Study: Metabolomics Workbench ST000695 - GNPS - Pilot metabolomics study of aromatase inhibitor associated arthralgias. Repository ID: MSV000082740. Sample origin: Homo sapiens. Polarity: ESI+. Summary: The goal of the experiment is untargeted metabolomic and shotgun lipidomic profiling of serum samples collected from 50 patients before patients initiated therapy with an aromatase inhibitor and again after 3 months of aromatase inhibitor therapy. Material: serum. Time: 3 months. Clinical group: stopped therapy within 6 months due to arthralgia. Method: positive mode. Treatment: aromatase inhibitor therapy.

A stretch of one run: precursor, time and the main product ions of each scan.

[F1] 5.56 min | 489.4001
Peak m/z: 59.0659,195.0279,195.0385,237.0778,489.4018
Relative intensity: 148,59,171,32,999

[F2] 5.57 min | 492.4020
Peak m/z: 85.1007,141.1662,149.0235,165.0964,195.0387,205.1192,251.0419,289.1732,307.1158,363.1698,419.2285,429.3691,447.3471,457.3275,475.2933,475.3185,492.4065
Relative intensity: 21,40,35,58,49,32,72,50,197,167,301,500,291,36,366,62,999

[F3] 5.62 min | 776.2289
Peak m/z: 167.0555,184.0730,185.0759,186.0853,223.0645,266.9961,281.0505,285.0098,297.0820,299.0656,341.0176,355.0703,371.1001,415.0348,429.0849,429.1082,445.1180,503.1064,519.1323,593.4438,717.4673,741.1812,776.2278
Relative intensity: 27,313,65,21,43,18,172,20,35,35,121,366,391,20,173,25,194,90,62,43,34,164,999

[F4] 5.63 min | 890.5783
Peak m/z: 327.2893,613.5167,873.5419,890.5745
Relative intensity: 47,999,160,214

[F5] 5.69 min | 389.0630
Peak m/z: 116.9676,195.0361,371.0539,389.0637
Relative intensity: 292,999,195,78

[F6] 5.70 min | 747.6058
Peak m/z: 184.0735,195.0398,689.5532,747.5955
Relative intensity: 421,52,744,999

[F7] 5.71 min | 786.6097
Peak m/z: 184.0745,185.0776,219.1747,220.1752,221.1786,728.4928,728.5203,728.5674,728.5851,786.5982
Relative intensity: 182,11,78,31,12,17,45,49,82,999

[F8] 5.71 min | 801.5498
Peak m/z: 203.1429,219.1735,728.4592,784.5228,801.5466
Relative intensity: 54,999,63,331,535

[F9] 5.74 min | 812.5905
Peak m/z: 184.0733,754.5353,812.6024
Relative intensity: 178,999,466

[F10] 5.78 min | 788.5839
Peak m/z: 184.0730,730.5337,788.5891
Relative intensity: 164,999,279

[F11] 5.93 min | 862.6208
Peak m/z: 264.2671,502.4955,520.5054,538.5163,682.5529,802.5404,804.5477,844.6083,862.6188
Relative intensity: 241,121,945,157,41,42,175,999,983

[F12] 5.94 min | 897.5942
Peak m/z: 184.0727,703.5709,897.5971
Relative intensity: 167,999,180

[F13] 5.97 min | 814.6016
Peak m/z: 184.0734,756.5510,814.6018
Relative intensity: 126,999,184

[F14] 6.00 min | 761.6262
Peak m/z: 184.0735,703.5724,761.6168
Relative intensity: 255,999,170

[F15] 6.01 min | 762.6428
Peak m/z: 184.0735,703.5728,704.5762
Relative intensity: 233,92,999

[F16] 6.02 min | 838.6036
Peak m/z: 184.0733,780.5519,838.6025
Relative intensity: 107,999,162

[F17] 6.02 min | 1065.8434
Peak m/z: 184.0739,666.4792,703.5711,704.5831,725.5503,726.5565,780.5620,1065.8380
Relative intensity: 179,71,999,191,881,66,48,575

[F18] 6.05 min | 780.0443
Peak m/z: 184.0729,574.4869,596.4697,720.4648
Relative intensity: 999,61,180,248

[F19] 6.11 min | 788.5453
Peak m/z: 184.0734,185.0760,469.3723,502.3216,599.4983,605.5236,647.5004,728.5071,728.5681,729.5959,730.5242,730.5541,730.5970,770.6093,783.5818,788.5434
Relative intensity: 622,43,40,71,56,26,176,53,39,39,107,156,256,46,46,999

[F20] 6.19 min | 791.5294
Peak m/z: 184.0738,369.3522,370.3556,650.5225,732.5573,733.5554,782.5668,783.5677
Relative intensity: 370,131,99,42,90,817,999,550

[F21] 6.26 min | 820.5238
Peak m/z: 162.9584,184.0737,417.3710,496.3372,733.5543,733.5721,761.4438,761.4796,761.4923,762.5988,806.5630,807.5533,809.5620
Relative intensity: 68,808,62,61,58,109,919,93,48,127,999,41,86

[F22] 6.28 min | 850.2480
Peak m/z: 184.0701,221.0857,223.0631,266.9904,267.0078,281.0536,297.0887,341.0120,355.0692,371.0986,389.0956,429.0865,445.1169,445.1348,503.1009,577.1393,792.5897,806.5612,815.1898,815.2163,850.2469
Relative intensity: 61,16,25,11,29,61,42,78,284,243,25,157,132,81,108,96,12,30,70,94,999

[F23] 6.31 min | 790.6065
Peak m/z: 184.0736,732.5491
Relative intensity: 276,999

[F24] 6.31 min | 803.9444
Peak m/z: 184.0733,782.5640,783.5666,784.5721
Relative intensity: 489,999,866,101

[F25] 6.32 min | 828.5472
Peak m/z: 184.0740,623.4983,645.4838,769.4745,770.5641,783.5718,806.5584,807.5662,828.5453
Relative intensity: 36,16,120,135,144,14,21,20,999

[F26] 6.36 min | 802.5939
Peak m/z: 125.0005,184.0728,219.1717,220.1807,478.3105,478.3345,479.3429,544.3455,758.5779,782.5518,782.5867,802.5851
Relative intensity: 14,209,23,14,17,14,11,9,48,110,49,999

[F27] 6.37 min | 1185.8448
Peak m/z: 184.0706,758.5643,759.5729,770.5554,771.5922,780.5251,780.5584,781.5488,782.5623,783.5679,784.5658,805.5439,806.5605,806.6172,807.5694,854.5680,1185.8396
Relative intensity: 90,408,260,83,48,45,180,291,999,486,42,85,603,76,396,44,225

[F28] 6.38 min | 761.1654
Peak m/z: 184.0734,185.0763,186.0773
Relative intensity: 999,279,118

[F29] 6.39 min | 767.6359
Peak m/z: 184.0732,758.5651,759.5689
Relative intensity: 279,999,832

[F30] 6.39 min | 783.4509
Peak m/z: 184.0727,185.0760,781.0555
Relative intensity: 999,248,59

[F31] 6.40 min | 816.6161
Peak m/z: 184.0731,758.5660,816.6151
Relative intensity: 128,999,159

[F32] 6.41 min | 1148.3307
Peak m/z: 184.0727,721.4709,758.5665,759.5550,780.5477,1148.3356
Relative intensity: 40,100,777,44,999,301

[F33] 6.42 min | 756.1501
Peak m/z: 124.9990,184.0722,185.0735,734.5637
Relative intensity: 41,999,86,56

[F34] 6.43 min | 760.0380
Peak m/z: 125.0005,184.0731,185.0764,757.1307
Relative intensity: 66,999,301,44

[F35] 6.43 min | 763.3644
Peak m/z: 184.0733,185.0774,186.0790,187.0793,188.0826,622.5059,757.0628,759.5509,759.5786
Relative intensity: 999,579,468,204,105,93,41,65,123

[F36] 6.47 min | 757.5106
Peak m/z: 184.0730,185.0768,575.4976
Relative intensity: 999,123,60

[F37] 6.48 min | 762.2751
Peak m/z: 125.0002,184.0731,185.0760,186.0776,187.0808,759.5681
Relative intensity: 43,999,393,321,47,42

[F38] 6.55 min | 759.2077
Peak m/z: 125.0000,184.0727,185.0757
Relative intensity: 51,999,57

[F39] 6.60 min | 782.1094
Peak m/z: 184.0737,185.0774,598.4923,722.4833,758.5648,759.5674,760.5749,761.5779,762.5798,780.5418
Relative intensity: 999,52,67,40,131,274,325,197,57,51

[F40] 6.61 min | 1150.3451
Peak m/z: 184.0730,731.6011,732.6118,758.5633,784.5847,1150.3392
Relative intensity: 97,113,57,999,635,48

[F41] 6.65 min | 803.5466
Peak m/z: 184.0722,219.1741,345.2096,478.3253,502.3214,503.2956,504.3371,528.3383,601.4971,601.5176,650.4500,675.4360,690.2735,758.5533,758.5863,763.4606,784.5748,785.5994,786.5742,787.5749,787.6027,803.5554
Relative intensity: 48,7,7,44,32,13,19,86,16,28,7,36,8,29,7,20,162,30,19,12,17,999

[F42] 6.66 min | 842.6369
Peak m/z: 184.0731,784.5800,842.6337
Relative intensity: 107,999,144

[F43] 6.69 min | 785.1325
Peak m/z: 125.0003,184.0728
Relative intensity: 51,999

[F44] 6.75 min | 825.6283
Peak m/z: 184.0729,766.5662,767.5709,825.6267
Relative intensity: 199,79,999,869

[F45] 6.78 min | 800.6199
Peak m/z: 184.0737,742.5696,772.5803,773.5818,800.6122
Relative intensity: 178,999,68,57,399

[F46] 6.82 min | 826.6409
Peak m/z: 184.0729,768.5864,826.6360
Relative intensity: 124,999,225

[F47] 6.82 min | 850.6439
Peak m/z: 184.0729,792.5872
Relative intensity: 159,999

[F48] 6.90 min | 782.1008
Peak m/z: 184.0731,185.0752,599.4954,723.4919,760.5808,761.5838,762.5834
Relative intensity: 703,70,50,96,999,706,345

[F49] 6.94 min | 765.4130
Peak m/z: 184.0711,184.0920,185.0766,186.0769,187.0797,188.0790,193.8694,579.5362,580.4980,580.5328,624.5086,624.5428,706.4726,760.5503,760.5870,761.5707,762.5889,763.6181
Relative intensity: 999,46,400,410,93,163,47,490,123,735,212,445,361,280,140,444,141,141

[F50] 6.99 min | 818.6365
Peak m/z: 184.0730,760.5812,810.5939
Relative intensity: 247,999,42

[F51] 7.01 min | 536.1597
Peak m/z: 147.0648,149.0435,221.0839,223.0630,265.0135,281.0514,299.0607,326.9650,341.0154,415.0334,503.1040,519.1370,536.1637
Relative intensity: 72,69,55,39,32,776,154,99,70,260,346,294,999
